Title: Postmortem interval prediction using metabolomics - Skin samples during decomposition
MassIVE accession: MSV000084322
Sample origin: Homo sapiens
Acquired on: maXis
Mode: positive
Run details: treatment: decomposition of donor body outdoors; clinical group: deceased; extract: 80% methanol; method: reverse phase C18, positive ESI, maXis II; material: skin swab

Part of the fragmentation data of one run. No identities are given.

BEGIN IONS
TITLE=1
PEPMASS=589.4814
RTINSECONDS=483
589.479 100
587.437 23
291.196 22
587.398 20
295.222 20
293.217 20
335.220 18
175.113 17
277.215 15
166.132 13
292.198 12
315.265 12
321.250 12
199.132 12
END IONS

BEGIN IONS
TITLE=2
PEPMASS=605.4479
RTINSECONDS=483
351.258 100
277.219 74
589.477 60
311.242 48
293.214 47
603.455 46
237.115 44
328.221 44
308.223 43
603.492 39
292.201 34
324.216 33
377.210 32
284.222 31
END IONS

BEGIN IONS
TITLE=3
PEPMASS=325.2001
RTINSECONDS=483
325.198 100
95.084 21
283.277 15
170.161 14
200.216 13
265.267 12
199.179 12
129.094 11
269.151 9
289.209 8
247.199 8
309.259 7
219.196 7
179.179 6
END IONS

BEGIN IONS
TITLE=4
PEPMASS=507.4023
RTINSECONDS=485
507.405 100
251.208 33
505.325 17
234.210 16
491.382 16
149.126 14
491.340 12
102.054 10
256.171 10
505.387 9
505.370 8
491.307 8
269.227 8
178.086 8
END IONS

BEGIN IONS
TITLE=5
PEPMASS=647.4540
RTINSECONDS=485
291.190 100
647.460 83
249.145 62
645.442 57
645.489 55
351.208 53
335.188 33
95.086 29
336.191 26
629.472 23
367.220 23
630.493 23
293.204 22
252.156 21
END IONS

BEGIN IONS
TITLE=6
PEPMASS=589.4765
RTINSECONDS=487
589.481 100
587.425 26
587.412 21
298.133 19
227.163 17
209.161 16
571.481 16
251.205 15
305.165 12
193.138 12
573.448 12
275.204 11
273.153 11
275.237 11
END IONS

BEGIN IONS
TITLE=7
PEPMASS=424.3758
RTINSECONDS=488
424.371 100
158.120 21
406.359 21
168.105 20
283.217 20
133.097 19
91.054 15
201.162 15
296.283 14
208.162 14
229.165 14
198.147 14
422.339 14
292.281 13
END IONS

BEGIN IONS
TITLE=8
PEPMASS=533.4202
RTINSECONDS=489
251.213 100
533.413 79
252.215 21
269.221 20
531.377 13
531.415 13
224.204 10
263.234 10
233.176 9
516.400 8
234.201 8
270.228 8
223.171 7
515.419 7
END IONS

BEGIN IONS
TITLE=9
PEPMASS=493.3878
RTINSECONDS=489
493.387 100
173.114 18
210.111 16
294.158 16
91.059 14
176.132 14
477.375 14
317.277 14
394.328 13
263.237 13
123.103 12
109.100 11
249.231 11
265.262 11
END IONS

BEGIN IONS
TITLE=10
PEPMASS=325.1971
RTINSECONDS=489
325.195 100
285.278 86
303.294 28
117.094 21
165.158 16
249.269 14
95.085 12
121.100 11
267.268 11
140.161 11
215.186 11
289.214 9
268.269 9
286.284 8
END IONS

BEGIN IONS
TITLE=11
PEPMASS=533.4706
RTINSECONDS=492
251.212 100
269.219 28
279.238 25
256.195 13
531.383 12
95.084 11
256.178 11
280.231 10
252.216 10
209.164 10
133.102 8
191.127 7
220.173 7
233.188 6
END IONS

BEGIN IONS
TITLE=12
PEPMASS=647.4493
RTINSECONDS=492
291.194 100
647.445 96
645.460 77
335.174 41
137.097 37
249.144 35
207.093 33
208.111 29
292.200 28
367.258 26
351.220 26
644.508 22
349.239 22
353.264 22
END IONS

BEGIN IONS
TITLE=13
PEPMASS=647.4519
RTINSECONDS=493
291.191 100
645.461 97
645.501 66
291.158 63
627.460 59
630.482 43
644.435 43
127.108 40
351.210 39
365.223 37
644.494 36
339.290 35
319.194 34
631.489 34
END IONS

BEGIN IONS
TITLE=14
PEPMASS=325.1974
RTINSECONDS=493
325.202 100
285.277 18
268.229 16
252.187 15
256.272 13
170.156 12
257.260 10
189.113 8
243.274 7
159.010 5
245.179 5
END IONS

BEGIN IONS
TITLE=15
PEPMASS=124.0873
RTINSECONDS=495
124.089 100
97.077 20
END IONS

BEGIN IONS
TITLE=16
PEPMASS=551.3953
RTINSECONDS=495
551.392 100
549.373 46
549.409 30
531.408 22
155.103 20
166.127 17
277.224 17
295.237 15
107.082 14
229.184 14
91.061 13
193.115 13
253.136 13
169.051 13
END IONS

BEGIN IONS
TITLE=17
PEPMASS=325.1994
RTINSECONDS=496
325.197 100
306.178 11
107.089 10
256.251 10
281.254 10
269.141 9
123.081 9
305.277 7
290.214 5
END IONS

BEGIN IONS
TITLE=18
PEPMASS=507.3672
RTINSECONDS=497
507.363 100
505.402 78
235.130 54
155.113 41
505.351 41
228.204 39
208.126 35
491.377 35
97.059 34
111.103 34
167.060 34
245.168 34
123.007 33
171.118 32
END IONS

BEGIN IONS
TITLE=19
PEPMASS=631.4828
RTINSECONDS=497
629.444 100
613.487 79
631.483 69
335.214 54
614.487 44
277.216 38
615.511 37
350.200 36
179.146 35
628.401 34
615.477 33
295.236 32
611.477 31
612.461 30
END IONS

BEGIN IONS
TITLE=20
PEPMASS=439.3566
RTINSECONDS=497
439.363 100
193.124 16
419.310 15
158.106 14
231.121 14
223.105 14
270.239 14
437.287 14
157.085 13
419.336 12
187.146 12
197.091 12
437.359 12
182.120 11
END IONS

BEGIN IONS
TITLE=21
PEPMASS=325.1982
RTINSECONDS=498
173.114 100
99.072 90
121.102 87
84.055 86
221.158 81
150.127 65
307.226 63
285.282 62
171.094 57
323.180 56
194.215 29
END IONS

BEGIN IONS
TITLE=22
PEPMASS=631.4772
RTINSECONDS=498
613.459 100
629.453 87
335.208 85
337.280 71
629.509 69
279.238 54
614.494 49
319.212 46
351.220 46
227.133 46
177.120 45
612.461 43
351.269 41
277.222 40
END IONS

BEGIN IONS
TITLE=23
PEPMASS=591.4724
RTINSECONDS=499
591.465 100
589.450 78
589.428 64
295.235 50
277.211 28
278.225 26
335.217 25
308.236 24
209.172 22
291.184 20
189.104 20
307.206 19
192.137 19
155.107 19
END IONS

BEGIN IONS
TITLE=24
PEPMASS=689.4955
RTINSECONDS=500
689.492 100
687.489 53
249.005 21
686.547 21
387.233 18
435.309 16
379.310 15
349.211 14
306.195 13
279.250 13
406.312 13
252.221 13
407.305 13
95.090 12
END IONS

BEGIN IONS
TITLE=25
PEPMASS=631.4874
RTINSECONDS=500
613.489 100
277.217 68
351.250 58
629.451 47
352.262 44
350.235 36
337.273 34
221.119 34
628.505 34
615.488 33
614.490 29
350.198 24
353.239 22
349.272 21
END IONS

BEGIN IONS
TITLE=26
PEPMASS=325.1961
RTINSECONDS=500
159.093 100
272.923 92
112.124 65
306.177 62
END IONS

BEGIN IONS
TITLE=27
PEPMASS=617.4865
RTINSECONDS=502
617.479 100
615.458 32
336.324 17
335.219 17
615.527 14
353.343 10
337.214 8
123.117 6
614.464 6
317.158 5
206.141 5
317.289 5
335.311 4
599.506 4
END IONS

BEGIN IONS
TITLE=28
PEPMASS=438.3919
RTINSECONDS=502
438.386 100
296.301 10
411.353 9
219.168 9
177.122 8
364.315 8
403.372 8
297.258 8
435.318 8
280.306 8
205.158 7
436.373 7
283.221 7
278.245 6
END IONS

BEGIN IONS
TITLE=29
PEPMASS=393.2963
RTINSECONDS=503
393.294 100
149.024 94
167.036 38
150.010 14
279.156 13
150.024 10
263.224 6
281.171 6
113.122 5
251.168 5
275.240 5
391.275 4
247.247 4
134.088 4
END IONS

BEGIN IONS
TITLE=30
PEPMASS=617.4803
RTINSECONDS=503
617.487 100
615.467 36
335.220 21
599.506 12
353.358 11
319.217 10
263.220 8
401.377 7
614.453 7
600.472 6
253.238 5
336.318 5
187.111 5
321.240 5
END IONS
